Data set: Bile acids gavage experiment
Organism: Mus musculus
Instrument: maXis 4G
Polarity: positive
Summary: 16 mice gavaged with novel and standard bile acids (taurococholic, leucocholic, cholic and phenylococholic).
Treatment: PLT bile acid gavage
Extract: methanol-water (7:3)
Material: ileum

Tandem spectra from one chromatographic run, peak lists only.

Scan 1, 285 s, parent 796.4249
337.252 (29), 462.267 (99), 463.272 (35), 464.285 (29), 480.277 (71), 481.280 (43), 498.287 (83), 499.281 (20), 516.303 (44), 520.279 (24), 538.279 (100), 539.277 (32), 540.283 (29), 560.257 (24)

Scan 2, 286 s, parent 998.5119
337.250 (12), 462.265 (100), 463.268 (31), 464.269 (12), 480.275 (96), 481.278 (28), 482.276 (8), 498.287 (60), 499.287 (20), 500.287 (7), 505.207 (5), 516.297 (38), 517.299 (11), 521.168 (5)

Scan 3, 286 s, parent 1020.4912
462.265 (23), 463.271 (13), 464.277 (12), 480.274 (14), 482.277 (10), 498.285 (30), 499.291 (13), 505.204 (100), 506.203 (32), 516.294 (14), 520.269 (11), 538.280 (50), 539.279 (20), 554.248 (12)

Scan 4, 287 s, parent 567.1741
231.092 (22), 345.135 (32), 363.146 (100), 364.148 (14), 381.154 (43), 382.157 (18), 514.205 (9), 516.186 (20), 521.166 (43), 522.178 (17), 523.167 (12), 534.188 (16), 539.174 (9), 565.385 (9)

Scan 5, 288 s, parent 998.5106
307.187 (6), 337.248 (7), 338.249 (5), 462.268 (100), 463.269 (34), 464.274 (17), 480.275 (66), 481.281 (24), 482.285 (11), 498.288 (41), 499.289 (13), 516.295 (22), 520.270 (6), 554.239 (6)

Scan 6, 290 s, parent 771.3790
180.103 (83), 181.111 (9), 303.168 (100), 304.173 (27), 337.258 (10), 356.135 (54), 357.125 (7), 462.267 (32), 464.284 (9), 468.256 (7), 479.202 (14), 480.275 (12), 481.219 (17), 554.246 (14)

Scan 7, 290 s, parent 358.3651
145.104 (4), 180.142 (3), 182.190 (3), 184.007 (4), 184.210 (17), 194.116 (3), 200.202 (3), 202.215 (40), 203.212 (6), 207.062 (3), 265.076 (3), 278.943 (3), 356.247 (16), 358.366 (100)

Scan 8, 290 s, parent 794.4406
337.251 (12), 462.266 (100), 463.189 (25), 463.265 (17), 464.188 (13), 464.274 (28), 480.275 (53), 481.279 (30), 482.301 (13), 498.290 (23), 516.296 (16), 520.267 (19), 538.273 (50), 554.241 (26)

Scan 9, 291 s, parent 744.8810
147.078 (100), 213.164 (11), 229.102 (10), 229.158 (31), 260.161 (68), 261.171 (15), 355.246 (14), 462.268 (18), 488.251 (81), 489.247 (25), 538.278 (24), 554.235 (32), 555.257 (12), 560.255 (12)

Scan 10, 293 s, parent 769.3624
120.084 (5), 180.104 (47), 291.171 (8), 303.168 (100), 304.172 (15), 305.173 (4), 356.136 (14), 462.264 (7), 468.251 (6), 469.250 (4), 479.203 (16), 480.204 (5), 554.244 (5), 644.280 (5)

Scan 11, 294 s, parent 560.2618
159.120 (4), 242.002 (5), 337.257 (3), 504.212 (3), 504.315 (3), 506.229 (5), 522.227 (3), 525.247 (3), 552.204 (3), 554.241 (10), 555.243 (3), 557.255 (4), 558.241 (7), 560.261 (100)

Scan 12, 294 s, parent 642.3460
86.100 (8), 123.047 (8), 166.089 (8), 177.058 (10), 215.139 (11), 305.206 (35), 466.312 (66), 467.314 (15), 469.288 (8), 554.241 (100), 555.244 (10), 556.244 (8), 572.249 (26), 642.348 (19)

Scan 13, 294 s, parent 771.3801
180.103 (98), 181.104 (9), 246.090 (8), 291.170 (9), 303.169 (100), 304.172 (15), 354.117 (6), 356.140 (20), 357.138 (8), 415.191 (5), 462.260 (25), 468.252 (7), 479.201 (12), 554.237 (11)

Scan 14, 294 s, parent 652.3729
86.103 (5), 263.137 (72), 264.141 (11), 376.223 (4), 552.201 (4), 554.245 (100), 555.249 (34), 556.243 (21), 557.255 (6), 558.241 (4), 572.260 (15), 573.260 (4)

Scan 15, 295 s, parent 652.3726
263.137 (69), 264.140 (9), 376.218 (3), 554.242 (100), 555.245 (29), 556.238 (10), 558.232 (4), 570.227 (5), 572.218 (3), 572.256 (12), 573.251 (4)

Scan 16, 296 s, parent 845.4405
219.133 (100), 242.146 (15), 329.181 (18), 330.163 (13), 331.072 (9), 347.189 (31), 460.275 (13), 480.280 (14), 488.296 (21), 554.249 (12), 571.292 (10), 688.367 (61), 689.366 (13), 845.451 (16)

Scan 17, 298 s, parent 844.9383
213.155 (11), 219.135 (100), 220.136 (12), 242.150 (22), 329.188 (11), 330.168 (12), 347.191 (65), 348.194 (18), 460.274 (18), 462.272 (18), 470.235 (20), 554.240 (17), 688.365 (63), 689.370 (24)

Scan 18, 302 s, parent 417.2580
91.059 (8), 107.088 (13), 109.109 (7), 132.013 (48), 141.074 (6), 161.094 (7), 187.078 (12), 188.078 (6), 230.123 (28), 232.113 (6), 243.138 (6), 302.138 (11), 341.242 (6), 417.258 (100)

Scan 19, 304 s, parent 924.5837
462.265 (47), 463.269 (12), 464.283 (5), 480.276 (50), 481.277 (12), 482.276 (6), 498.284 (25), 499.281 (8), 516.299 (12), 520.264 (8), 522.282 (6), 554.252 (5), 922.007 (100), 923.012 (27)

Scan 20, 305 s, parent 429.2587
165.094 (4), 171.119 (4), 185.160 (6), 199.149 (5), 213.160 (3), 227.178 (4), 308.173 (4), 314.142 (4), 335.238 (3), 356.251 (4), 413.306 (4), 427.256 (4), 427.281 (4), 429.258 (100)

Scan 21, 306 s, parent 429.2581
86.103 (7), 110.074 (8), 121.105 (7), 161.133 (10), 185.165 (10), 199.180 (8), 211.151 (8), 213.162 (7), 293.204 (7), 308.165 (9), 314.136 (11), 332.151 (12), 427.276 (6), 429.259 (100)

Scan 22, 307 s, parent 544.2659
84.086 (6), 138.093 (7), 187.148 (5), 251.174 (9), 252.180 (5), 337.255 (4), 371.147 (5), 520.232 (6), 536.229 (8), 538.248 (21), 539.261 (6), 541.254 (5), 542.251 (21), 544.267 (100)

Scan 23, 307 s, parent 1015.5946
462.271 (59), 464.281 (100), 465.287 (31), 480.276 (74), 481.278 (21), 482.292 (41), 483.291 (14), 498.285 (34), 499.292 (25), 500.294 (26), 516.297 (28), 517.328 (10), 520.268 (12), 544.268 (16)

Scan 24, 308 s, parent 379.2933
129.073 (45), 135.082 (51), 147.082 (100), 151.078 (39), 157.103 (35), 161.098 (54), 163.076 (53), 175.077 (79), 175.114 (51), 185.096 (45), 189.091 (35), 245.187 (40), 273.183 (35), 344.257 (68)

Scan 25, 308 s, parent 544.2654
120.085 (5), 133.107 (5), 138.096 (20), 150.001 (7), 207.148 (5), 251.173 (19), 252.183 (6), 279.171 (9), 427.229 (7), 526.250 (5), 536.238 (10), 538.246 (17), 542.247 (11), 544.266 (100)

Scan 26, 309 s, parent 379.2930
117.074 (43), 133.069 (69), 135.084 (43), 147.082 (99), 157.103 (43), 161.099 (50), 163.077 (100), 171.119 (60), 175.077 (82), 175.112 (67), 185.097 (65), 189.094 (44), 245.191 (59), 344.258 (77)

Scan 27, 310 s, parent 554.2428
145.103 (4), 148.004 (3), 187.144 (4), 215.142 (3), 457.332 (3), 484.251 (7), 500.219 (4), 518.194 (5), 519.192 (3), 536.234 (21), 537.253 (4), 538.247 (5), 552.240 (4), 554.244 (100)

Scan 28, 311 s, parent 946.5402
187.108 (8), 431.274 (10), 464.276 (9), 536.253 (10), 538.256 (100), 539.253 (47), 540.259 (17), 542.236 (9), 544.262 (14), 555.254 (8), 556.260 (43), 943.986 (22), 944.987 (9), 946.539 (14)

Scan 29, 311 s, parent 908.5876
339.270 (4), 462.260 (5), 464.282 (100), 465.283 (18), 466.288 (7), 467.280 (6), 481.274 (4), 482.293 (23), 483.297 (7), 500.305 (25), 501.301 (4), 522.292 (4), 538.245 (4), 544.270 (5)

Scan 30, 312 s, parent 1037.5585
462.272 (12), 464.281 (21), 465.283 (12), 482.292 (15), 483.292 (10), 500.297 (29), 504.273 (18), 520.274 (17), 522.285 (100), 523.290 (16), 538.278 (57), 542.253 (11), 544.267 (12), 560.261 (11)
